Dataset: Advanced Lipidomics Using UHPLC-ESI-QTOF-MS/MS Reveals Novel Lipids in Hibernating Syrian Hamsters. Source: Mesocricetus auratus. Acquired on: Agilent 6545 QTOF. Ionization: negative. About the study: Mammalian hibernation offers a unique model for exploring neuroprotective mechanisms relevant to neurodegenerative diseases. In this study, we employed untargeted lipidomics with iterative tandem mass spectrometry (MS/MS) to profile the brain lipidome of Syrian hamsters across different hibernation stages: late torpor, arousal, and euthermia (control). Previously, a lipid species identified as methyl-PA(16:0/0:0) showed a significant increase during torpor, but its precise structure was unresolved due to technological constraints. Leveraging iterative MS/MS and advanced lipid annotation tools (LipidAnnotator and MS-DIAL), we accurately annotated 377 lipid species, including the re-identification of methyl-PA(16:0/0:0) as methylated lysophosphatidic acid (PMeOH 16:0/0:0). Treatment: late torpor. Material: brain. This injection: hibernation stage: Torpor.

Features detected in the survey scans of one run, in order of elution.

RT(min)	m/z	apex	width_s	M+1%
11.98	1626.325	3.0e3	3	98
11.98	1640.343	2.8e3	2	110
11.98	1582.259	2.3e3	3	102
11.98	857.598	2.2e3	3	-
11.98	1152.868	1.9e3	3	96
11.98	904.676	1.9e3	3	-
11.98	1026.749	1.7e3	2	-
11.98	946.707	1.2e3	2	-
11.99	765.624	4.7e3	6	60
11.99	896.685	4.2e3	3	50
11.99	1096.932	4.1e3	3	71
11.99	880.598	3.7e3	5	58
11.99	313.077	3.4e3	3	-
11.99	453.393	3.2e3	34	-
11.99	957.662	3.1e3	5	-
11.99	930.640	3.1e3	6	-
11.99	1104.868	2.8e3	4	88
11.99	1090.854	2.7e3	2	67
11.99	1138.854	2.6e3	3	62
11.99	912.697	2.5e3	3	59
11.99	1124.836	2.4e3	2	-
11.99	1118.884	2.4e3	3	76
11.99	1068.902	2.3e3	2	100
11.99	920.681	2.1e3	5	62
11.99	224.027	1.8e3	8	-
11.99	911.648	1.4e3	2	81
11.99	930.686	1.3e3	2	-
11.99	998.656	1.3e3	2	-
11.99	982.694	1.2e3	2	-
11.99	440.382	9.5e2	4	-
12.00	695.546	3.9e3	20	49
12.00	681.530	3.1e3	11	51
12.00	855.655	2.9e3	4	-
12.00	805.595	2.8e3	3	-
12.00	495.441	2.5e3	32	-
12.00	667.515	2.3e3	18	48
12.00	1128.672	2.2e3	4	60
12.00	883.604	2.0e3	4	-
12.00	420.303	1.5e3	33	-
12.00	797.564	1.3e3	30	-
